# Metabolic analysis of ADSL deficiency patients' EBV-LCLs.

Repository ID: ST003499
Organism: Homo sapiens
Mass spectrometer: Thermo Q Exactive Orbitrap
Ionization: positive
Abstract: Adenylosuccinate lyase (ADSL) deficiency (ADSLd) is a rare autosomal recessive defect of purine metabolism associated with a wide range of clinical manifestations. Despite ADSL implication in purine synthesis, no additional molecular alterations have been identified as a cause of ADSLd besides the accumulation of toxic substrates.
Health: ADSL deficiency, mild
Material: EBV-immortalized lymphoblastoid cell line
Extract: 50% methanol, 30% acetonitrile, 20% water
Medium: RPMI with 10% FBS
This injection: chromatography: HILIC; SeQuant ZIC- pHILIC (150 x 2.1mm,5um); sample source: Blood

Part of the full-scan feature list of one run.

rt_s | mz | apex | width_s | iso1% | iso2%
19 | 83.060 | 4.8e6 | 8 | - | -
27 | 101.071 | 9.7e6 | 25 | - | -
30 | 144.982 | 4.1e6 | 36 | 5 | -
35 | 83.060 | 6.1e6 | 13 | - | -
38 | 101.071 | 1.2e7 | 25 | - | -
45 | 144.982 | 4.1e6 | 18 | - | -
60 | 83.060 | 6.5e6 | 10 | - | -
66 | 128.954 | 2.1e6 | 8 | - | -
69 | 83.060 | 5.7e6 | 9 | - | -
74 | 790.562 | 2.5e6 | 6 | 51 | -
75 | 83.060 | 3.7e6 | 8 | - | -
75 | 836.544 | 2.1e6 | 8 | 46 | -
75 | 838.558 | 2.0e6 | 9 | 59 | -
75 | 814.560 | 1.0e6 | 8 | 52 | -
76 | 674.462 | 2.8e6 | 10 | 46 | 14
76 | 748.526 | 2.3e6 | 13 | 48 | -
76 | 610.184 | 1.5e6 | 10 | 44 | 26
76 | 774.543 | 9.6e5 | 9 | 61 | -
78 | 768.552 | 3.4e6 | 16 | 53 | -
78 | 792.552 | 2.5e6 | 14 | 57 | -
78 | 680.480 | 2.2e6 | 8 | 51 | 12
78 | 750.542 | 2.0e6 | 14 | 58 | -
78 | 794.567 | 1.8e6 | 15 | 48 | -
79 | 391.284 | 1.3e7 | 14 | 27 | -
79 | 812.615 | 8.5e6 | 16 | 47 | -
79 | 806.569 | 8.2e6 | 14 | 53 | -
79 | 834.600 | 7.6e6 | 14 | 52 | -
79 | 836.615 | 4.9e6 | 13 | 49 | -
79 | 774.600 | 4.8e6 | 16 | 47 | 12
79 | 84.507 | 1.9e6 | 16 | - | -
79 | 724.527 | 1.7e6 | 13 | 46 | 26
79 | 770.567 | 1.7e6 | 15 | 42 | -
79 | 766.536 | 1.6e6 | 15 | 54 | -
79 | 796.583 | 1.3e6 | 14 | 44 | -
79 | 776.554 | 1.1e6 | 13 | 63 | -
79 | 766.573 | 1.1e6 | 15 | 68 | -
79 | 764.522 | 9.4e5 | 13 | 58 | -
80 | 760.584 | 1.0e8 | 16 | 48 | 12
80 | 786.600 | 4.5e7 | 16 | 49 | -
80 | 732.553 | 4.3e7 | 15 | 43 | -
80 | 758.569 | 2.4e7 | 15 | 43 | -
80 | 734.568 | 1.9e7 | 16 | 39 | 10
80 | 706.538 | 1.7e7 | 16 | 42 | 11
80 | 810.600 | 1.6e7 | 15 | 46 | -
80 | 808.584 | 1.6e7 | 14 | 48 | -
80 | 784.584 | 1.4e7 | 16 | 49 | -
80 | 782.569 | 1.3e7 | 16 | 47 | -
80 | 746.568 | 8.4e6 | 16 | 43 | 16
80 | 730.538 | 5.7e6 | 15 | 53 | -
80 | 832.584 | 4.8e6 | 14 | 50 | -
80 | 772.585 | 4.6e6 | 15 | 47 | -
80 | 814.630 | 4.1e6 | 18 | 35 | -
80 | 744.553 | 3.0e6 | 16 | 48 | -
80 | 84.509 | 2.7e6 | 15 | - | -
80 | 746.605 | 2.7e6 | 18 | 45 | 12
80 | 718.537 | 2.6e6 | 16 | 41 | -
80 | 780.553 | 2.6e6 | 15 | - | -
80 | 756.553 | 2.6e6 | 16 | 50 | -
80 | 720.553 | 2.5e6 | 16 | 47 | 14
80 | 794.604 | 2.3e6 | 14 | 54 | -
80 | 718.574 | 2.2e6 | 15 | 42 | -
80 | 792.589 | 2.0e6 | 13 | 44 | -
80 | 800.615 | 1.9e6 | 18 | 62 | 30
80 | 798.599 | 1.5e6 | 13 | 44 | -
80 | 813.681 | 1.2e6 | 21 | 46 | -
80 | 744.589 | 1.1e6 | 15 | - | -
80 | 752.557 | 1.1e6 | 14 | 43 | 23
80 | 434.311 | 1.1e6 | 13 | - | -
80 | 84.620 | 1.0e6 | 14 | - | -
80 | 818.605 | 1.0e6 | 13 | 51 | -
80 | 754.536 | 9.9e5 | 35 | 44 | -
81 | 378.249 | 2.0e7 | 11 | 19 | 4
81 | 361.222 | 1.9e7 | 11 | 21 | 3
81 | 149.023 | 1.7e6 | 20 | 13 | -
81 | 678.506 | 1.4e6 | 15 | 47 | -
81 | 768.589 | 1.3e6 | 16 | 50 | -
81 | 259.154 | 1.1e6 | 14 | - | -
83 | 704.523 | 3.4e6 | 15 | 42 | -
83 | 383.204 | 2.6e6 | 13 | 26 | -
84 | 393.286 | 4.9e7 | 11 | 21 | 3
84 | 703.575 | 1.4e7 | 18 | 44 | 12
84 | 376.259 | 8.0e6 | 13 | 23 | -
84 | 781.557 | 1.4e6 | 16 | - | -
84 | 675.543 | 1.4e6 | 18 | 45 | -
85 | 397.258 | 2.2e6 | 11 | 24 | -
85 | 279.159 | 2.1e6 | 11 | - | -
85 | 267.172 | 1.3e6 | 10 | - | -
85 | 419.240 | 1.0e6 | 14 | 26 | -
86 | 414.285 | 9.4e6 | 11 | 23 | 4
86 | 341.196 | 2.1e6 | 13 | 18 | -
86 | 701.558 | 1.4e6 | 15 | 38 | -
86 | 285.133 | 9.3e5 | 11 | - | -
88 | 404.207 | 1.3e6 | 11 | 22 | -
88 | 696.437 | 1.3e6 | 10 | 41 | -
89 | 335.106 | 5.6e6 | 8 | 19 | -
89 | 652.411 | 2.6e6 | 9 | 27 | 8
89 | 352.132 | 1.0e6 | 8 | - | -
90 | 564.359 | 4.8e6 | 9 | 26 | 6
90 | 608.385 | 3.3e6 | 10 | 35 | -
90 | 160.043 | 2.4e6 | 6 | - | -
90 | 207.159 | 1.5e6 | 8 | - | -
90 | 524.372 | 1.4e6 | 13 | 39 | -
90 | 228.196 | 1.4e6 | 10 | 16 | -
90 | 522.356 | 1.1e6 | 11 | 33 | -
92 | 520.333 | 5.6e6 | 10 | 25 | 5
93 | 476.307 | 6.2e6 | 9 | 23 | 4
93 | 244.191 | 3.1e6 | 6 | 15 | -
93 | 496.340 | 2.4e6 | 11 | 25 | -
93 | 226.180 | 1.9e6 | 8 | - | -
94 | 388.254 | 7.7e6 | 6 | 17 | -
94 | 432.280 | 6.8e6 | 8 | 20 | -
94 | 290.160 | 1.0e6 | 9 | - | -
95 | 83.060 | 7.3e6 | 28 | - | -
95 | 172.133 | 1.4e6 | 6 | - | -
95 | 179.128 | 1.2e6 | 6 | - | -
97 | 344.228 | 7.6e6 | 6 | 15 | -
97 | 226.144 | 3.4e6 | 6 | 13 | -
97 | 343.295 | 2.8e6 | 6 | 16 | -
97 | 193.144 | 1.0e6 | 6 | - | -
98 | 171.113 | 1.2e7 | 18 | 12 | 2
98 | 300.202 | 5.3e6 | 6 | 13 | 63
98 | 166.098 | 4.9e6 | 24 | - | -
98 | 239.139 | 4.6e6 | 8 | 13 | -
98 | 146.118 | 3.8e6 | 6 | 9 | -
98 | 239.149 | 2.9e6 | 6 | - | -
98 | 256.175 | 1.7e6 | 5 | - | -
98 | 283.175 | 1.5e6 | 6 | - | -
99 | 189.113 | 8.6e6 | 9 | 12 | 7
99 | 247.167 | 4.9e6 | 5 | 12 | -
99 | 195.123 | 4.1e6 | 5 | - | -
99 | 170.118 | 1.7e6 | 5 | 14 | 84
99 | 188.128 | 1.0e6 | 4 | - | -
99 | 314.181 | 9.7e5 | 5 | - | -
100 | 155.081 | 1.5e6 | 8 | - | -
100 | 186.113 | 1.2e6 | 9 | - | -
102 | 124.087 | 1.0e7 | 24 | - | -
102 | 190.107 | 6.8e6 | 19 | 8 | -
102 | 144.982 | 3.7e6 | 25 | - | -
102 | 125.071 | 3.2e6 | 16 | 6 | -
103 | 212.095 | 5.2e7 | 28 | 7 | 5
103 | 194.085 | 5.3e6 | 25 | 9 | 5
103 | 246.170 | 1.8e6 | 10 | 12 | -
103 | 271.075 | 1.5e6 | 9 | 10 | -
105 | 220.118 | 5.5e6 | 10 | 9 | -
107 | 146.980 | 2.4e6 | 26 | - | -
108 | 101.071 | 1.4e7 | 35 | 4 | -
108 | 104.071 | 1.1e7 | 29 | 5 | -
108 | 141.113 | 1.4e6 | 32 | - | -
108 | 189.123 | 9.7e5 | 30 | - | -
109 | 234.077 | 6.0e6 | 30 | 8 | 5
110 | 232.154 | 8.9e6 | 10 | 13 | -
113 | 369.352 | 3.7e6 | 24 | 31 | -
121 | 171.113 | 1.1e7 | 23 | - | -
131 | 83.060 | 7.4e6 | 39 | - | -
132 | 185.129 | 2.5e6 | 28 | 11 | -
132 | 195.123 | 1.7e6 | 23 | 11 | -
132 | 155.082 | 1.2e6 | 24 | - | -
137 | 172.097 | 1.4e7 | 14 | 8 | 1
137 | 114.091 | 3.1e6 | 30 | 7 | -
137 | 160.076 | 1.6e6 | 25 | 10 | -
137 | 138.091 | 9.8e5 | 21 | - | -
137 | 246.170 | 9.2e5 | 16 | 11 | -
138 | 232.154 | 5.2e6 | 15 | 12 | -
138 | 151.097 | 2.2e6 | 14 | 7 | -
138 | 220.118 | 1.8e6 | 12 | 11 | -
141 | 144.982 | 6.3e6 | 16 | - | -
141 | 146.980 | 2.8e6 | 17 | - | -
142 | 128.954 | 2.1e6 | 38 | - | -
147 | 144.982 | 6.8e6 | 66 | 5 | 48
148 | 104.107 | 2.8e6 | 14 | - | -
152 | 189.113 | 1.5e7 | 14 | 10 | -
152 | 166.098 | 9.8e6 | 122 | 9 | -
152 | 83.060 | 7.2e6 | 19 | - | -
152 | 143.082 | 6.8e6 | 15 | 7 | -
152 | 86.096 | 2.2e6 | 10 | - | -
152 | 207.124 | 2.2e6 | 217 | 10 | -
152 | 88.076 | 1.5e6 | 46 | - | -
152 | 233.915 | 1.3e6 | 12 | - | -
152 | 230.140 | 1.3e6 | 15 | 12 | -
152 | 235.913 | 1.2e6 | 16 | - | -
152 | 81.045 | 9.7e5 | 70 | - | -
153 | 293.243 | 3.8e7 | 5 | 15 | 1
153 | 202.180 | 2.3e7 | 5 | 11 | -
153 | 239.139 | 8.3e6 | 6 | 13 | 1
153 | 231.124 | 2.2e6 | 6 | 11 | -
153 | 261.121 | 1.5e6 | 6 | 15 | -
153 | 302.196 | 1.5e6 | 5 | - | -
153 | 225.135 | 1.4e6 | 5 | 12 | 11
153 | 496.340 | 1.1e6 | 5 | - | -
153 | 343.295 | 1.0e6 | 4 | - | -
154 | 123.055 | 1.4e8 | 5 | 7 | -
154 | 124.087 | 5.9e7 | 5 | 1 | 1
154 | 118.086 | 2.3e7 | 10 | 5 | -
154 | 125.071 | 1.3e7 | 5 | 6 | -
154 | 247.167 | 1.2e7 | 5 | 14 | -
154 | 165.114 | 8.7e6 | 6 | 8 | -
154 | 139.050 | 5.5e6 | 5 | 6 | -
154 | 155.082 | 4.8e6 | 6 | 8 | -
154 | 170.118 | 2.8e6 | 5 | 12 | -
154 | 204.123 | 2.4e6 | 5 | - | -
154 | 152.071 | 2.1e6 | 6 | - | -
154 | 161.092 | 2.0e6 | 5 | - | -
154 | 229.155 | 2.0e6 | 5 | - | -
154 | 161.071 | 1.8e6 | 6 | - | -
154 | 298.097 | 1.8e6 | 6 | - | -
154 | 213.113 | 1.7e6 | 6 | 17 | -
154 | 122.097 | 1.7e6 | 5 | - | -
154 | 188.128 | 1.6e6 | 5 | - | -
154 | 102.074 | 1.5e6 | 6 | - | -
154 | 170.092 | 1.3e6 | 6 | - | -
154 | 130.086 | 1.2e6 | 6 | - | -
154 | 164.082 | 1.1e6 | 6 | - | -
154 | 144.066 | 1.0e6 | 5 | - | -
154 | 290.269 | 1.0e6 | 5 | - | -
156 | 271.075 | 1.3e7 | 6 | 11 | 5
156 | 188.092 | 9.9e6 | 5 | 9 | -
156 | 121.040 | 3.5e6 | 6 | - | -
156 | 259.129 | 2.4e6 | 6 | 14 | -
157 | 141.066 | 5.9e6 | 14 | 6 | -
157 | 168.066 | 2.4e6 | 8 | 13 | -
157 | 150.055 | 1.1e6 | 8 | - | -
159 | 246.170 | 9.1e6 | 10 | 12 | -
161 | 143.082 | 5.1e6 | 107 | - | -
161 | 104.071 | 5.0e6 | 15 | - | -
162 | 170.081 | 2.0e7 | 9 | 9 | -
171 | 220.118 | 1.3e7 | 23 | - | -
171 | 164.092 | 1.1e6 | 10 | 6 | -
172 | 242.100 | 1.9e6 | 23 | - | -
173 | 125.071 | 2.9e6 | 11 | - | -
176 | 232.154 | 6.0e7 | 11 | 12 | 1
176 | 187.108 | 1.1e6 | 13 | 8 | -
181 | 221.121 | 1.3e6 | 23 | - | -
185 | 150.113 | 6.4e6 | 20 | 6 | -
186 | 83.060 | 7.1e6 | 32 | - | -
186 | 180.102 | 3.0e6 | 11 | 11 | -
191 | 268.104 | 1.0e7 | 11 | 10 | 1
196 | 88.076 | 1.2e6 | 38 | - | -
197 | 101.071 | 1.1e7 | 21 | - | -
197 | 125.071 | 2.9e6 | 23 | - | -
199 | 171.113 | 8.3e6 | 69 | - | -
200 | 136.062 | 1.3e6 | 25 | 6 | -
201 | 114.066 | 1.3e7 | 5 | - | -
207 | 125.071 | 2.8e6 | 6 | - | -
209 | 114.066 | 4.7e7 | 13 | 4 | -
209 | 218.139 | 2.8e7 | 14 | 11 | -
209 | 136.048 | 3.0e6 | 8 | 6 | -
209 | 227.125 | 1.9e6 | 9 | 12 | -
216 | 125.071 | 2.8e6 | 34 | - | -
216 | 241.155 | 9.7e5 | 221 | - | -
216 | 141.113 | 9.2e5 | 54 | - | -
221 | 166.086 | 1.7e7 | 16 | 10 | -
221 | 83.060 | 6.0e6 | 23 | - | -
221 | 120.081 | 4.8e6 | 16 | 9 | -
226 | 101.071 | 1.1e7 | 16 | - | -
226 | 239.106 | 1.0e6 | 27 | - | -
228 | 144.982 | 5.4e6 | 45 | - | -
235 | 101.071 | 1.1e7 | 9 | - | -
236 | 130.050 | 6.9e6 | 20 | 5 | -
236 | 104.071 | 6.3e6 | 105 | - | -
236 | 137.046 | 2.3e6 | 13 | 6 | -
236 | 171.076 | 1.4e6 | 28 | 8 | 5
238 | 132.102 | 3.1e6 | 9 | - | -
238 | 219.098 | 2.4e6 | 30 | 10 | -
238 | 159.028 | 1.4e6 | 14 | 7 | -
241 | 144.102 | 1.1e6 | 10 | - | -
243 | 276.101 | 1.2e6 | 19 | 14 | 5
247 | 125.071 | 2.6e6 | 8 | - | -
248 | 112.051 | 4.6e6 | 13 | 5 | -
248 | 228.098 | 1.1e6 | 14 | 10 | -
249 | 130.050 | 4.8e6 | 6 | - | -
255 | 132.102 | 5.2e7 | 15 | 7 | -
255 | 234.077 | 5.4e6 | 160 | - | -
257 | 86.096 | 3.8e6 | 5 | - | -
258 | 189.087 | 1.2e6 | 24 | 9 | -
259 | 173.128 | 1.3e6 | 15 | - | -
260 | 162.076 | 3.9e6 | 19 | - | -
264 | 204.115 | 1.1e6 | 19 | - | -
267 | 204.123 | 1.8e8 | 19 | 10 | 1
268 | 118.086 | 2.4e8 | 6 | - | -
268 | 143.082 | 5.7e6 | 9 | - | -
272 | 127.073 | 2.4e6 | 15 | 3 | -
273 | 118.097 | 1.1e6 | 9 | - | -
273 | 118.080 | 1.0e6 | 10 | - | -
273 | 118.052 | 1.0e6 | 19 | - | -
276 | 118.086 | 4.1e8 | 8 | 0 | -
277 | 143.082 | 5.6e6 | 9 | - | -
278 | 119.089 | 2.7e7 | 16 | 2 | -
278 | 144.982 | 7.2e6 | 24 | - | -
278 | 133.105 | 3.7e6 | 16 | 5 | -
278 | 146.980 | 3.4e6 | 160 | - | -
278 | 125.071 | 3.2e6 | 29 | - | -
278 | 140.068 | 3.1e6 | 10 | - | -
278 | 118.101 | 1.8e6 | 5 | - | -
278 | 118.092 | 1.4e6 | 10 | 7 | 35
278 | 118.121 | 1.3e6 | 13 | - | -
278 | 141.113 | 1.0e6 | 54 | - | -
278 | 118.050 | 9.7e5 | 13 | - | -
279 | 101.071 | 1.2e7 | 32 | - | -
279 | 83.060 | 7.2e6 | 42 | - | -
279 | 118.082 | 3.8e6 | 13 | 3 | 3
279 | 118.099 | 1.7e6 | 9 | - | -
279 | 118.074 | 1.6e6 | 5 | - | -
281 | 86.096 | 4.1e6 | 8 | 6 | -
281 | 88.076 | 1.3e6 | 38 | - | -
284 | 133.032 | 1.1e6 | 6 | - | -
286 | 150.058 | 5.3e6 | 6 | - | -
289 | 88.076 | 1.2e6 | 76 | - | -
291 | 123.055 | 1.2e6 | 39 | 8 | -
291 | 203.103 | 1.2e6 | 14 | - | -
295 | 150.058 | 1.0e7 | 16 | 5 | 5
295 | 133.032 | 2.2e6 | 18 | 6 | 6
298 | 101.071 | 1.1e7 | 13 | - | -
298 | 125.071 | 2.8e6 | 20 | - | -
300 | 139.050 | 1.6e6 | 15 | 7 | -
301 | 155.054 | 1.4e6 | 15 | - | -
306 | 223.129 | 1.4e6 | 18 | 8 | -
306 | 141.114 | 9.3e5 | 25 | - | -
312 | 101.071 | 1.1e7 | 15 | - | -
315 | 144.982 | 5.5e6 | 35 | - | -
316 | 205.097 | 1.4e6 | 20 | - | -
319 | 83.060 | 6.2e6 | 24 | - | -
321 | 133.134 | 1.1e6 | 16 | - | -
324 | 236.149 | 1.2e6 | 25 | 11 | -
326 | 144.982 | 5.3e6 | 10 | - | -
333 | 101.071 | 1.2e7 | 11 | - | -
333 | 125.071 | 2.9e6 | 49 | - | -
335 | 144.982 | 6.2e6 | 30 | - | -
335 | 104.071 | 6.2e6 | 102 | - | -
335 | 143.082 | 5.7e6 | 120 | - | -
336 | 128.954 | 1.8e6 | 47 | - | -
343 | 101.071 | 1.1e7 | 9 | - | -
343 | 189.123 | 1.4e6 | 50 | 9 | -
346 | 148.097 | 1.4e6 | 89 | 8 | -
351 | 83.060 | 6.0e6 | 15 | - | -
354 | 80.131 | 4.7e6 | 6 | - | -
354 | 193.118 | 3.8e6 | 14 | 7 | -
354 | 125.071 | 3.2e6 | 19 | - | -
357 | 125.130 | 1.2e6 | 5 | - | -
359 | 83.060 | 5.8e6 | 9 | - | -
362 | 125.130 | 2.1e6 | 5 | - | -
362 | 116.071 | 1.2e6 | 5 | - | -
364 | 80.131 | 1.2e7 | 19 | 5 | -
364 | 83.060 | 6.1e6 | 14 | - | -
365 | 167.163 | 3.2e6 | 19 | - | -
367 | 126.137 | 1.2e8 | 19 | 6 | 1
367 | 194.085 | 6.2e6 | 34 | 8 | 4
367 | 144.982 | 5.8e6 | 10 | - | -
367 | 190.107 | 3.2e6 | 107 | - | -
367 | 198.124 | 1.3e6 | 20 | - | -
367 | 364.268 | 1.3e6 | 19 | - | -
369 | 88.076 | 1.0e6 | 10 | - | -
372 | 125.071 | 2.1e6 | 4 | - | -
375 | 125.071 | 2.4e6 | 30 | - | -
379 | 194.102 | 1.5e7 | 24 | 8 | 1
379 | 170.092 | 2.6e6 | 29 | - | -
380 | 101.071 | 1.1e7 | 36 | - | -
380 | 104.071 | 3.5e6 | 18 | - | -
380 | 130.159 | 1.1e6 | 18 | 11 | -
383 | 116.071 | 3.6e8 | 9 | - | -
384 | 70.065 | 4.6e6 | 9 | - | -
385 | 116.067 | 5.9e6 | 23 | - | -
387 | 83.060 | 7.9e6 | 16 | - | -
387 | 116.104 | 1.3e6 | 18 | - | -
389 | 116.075 | 4.1e6 | 26 | 12 | 62
389 | 116.083 | 2.7e6 | 18 | - | -
389 | 117.068 | 2.4e6 | 18 | - | -
389 | 116.035 | 1.1e6 | 10 | - | -
389 | 160.034 | 1.1e6 | 25 | - | -
390 | 157.097 | 6.1e6 | 24 | - | -
390 | 126.136 | 4.6e6 | 10 | - | -
390 | 88.076 | 1.1e6 | 34 | - | -
392 | 116.071 | 6.8e8 | 11 | 0 | -
392 | 117.074 | 3.9e7 | 24 | 2 | -
392 | 70.065 | 6.3e6 | 13 | 7 | -
392 | 231.134 | 1.5e6 | 18 | 14 | -
393 | 138.053 | 9.5e5 | 25 | - | -
394 | 116.084 | 2.6e6 | 16 | 7 | 32
394 | 116.054 | 9.3e5 | 8 | - | -
398 | 116.058 | 2.1e6 | 14 | - | -
398 | 194.048 | 9.3e5 | 20 | - | -
399 | 327.158 | 6.1e6 | 16 | 14 | 5
399 | 116.078 | 1.2e6 | 16 | - | -
400 | 101.071 | 9.4e6 | 19 | - | -
400 | 83.060 | 8.5e6 | 14 | 6 | -
400 | 116.075 | 3.5e6 | 10 | - | -
400 | 81.045 | 9.6e5 | 107 | - | -
403 | 116.059 | 2.3e6 | 11 | 7 | -
404 | 83.060 | 8.3e6 | 20 | - | -
405 | 117.068 | 1.3e6 | 6 | - | -
405 | 90.091 | 9.8e5 | 18 | - | -
417 | 713.067 | 4.8e6 | 19 | 7 | 77
418 | 711.070 | 3.9e6 | 19 | 8 | -
418 | 717.061 | 2.1e6 | 19 | 7 | 43
418 | 709.072 | 2.1e6 | 19 | 8 | -
420 | 104.071 | 2.1e6 | 20 | - | -
427 | 199.071 | 3.5e6 | 9 | 9 | -
428 | 239.139 | 3.1e6 | 174 | 13 | -
428 | 158.092 | 1.9e6 | 15 | 7 | -
428 | 170.092 | 1.8e6 | 13 | 7 | -
430 | 125.071 | 2.9e6 | 16 | - | -
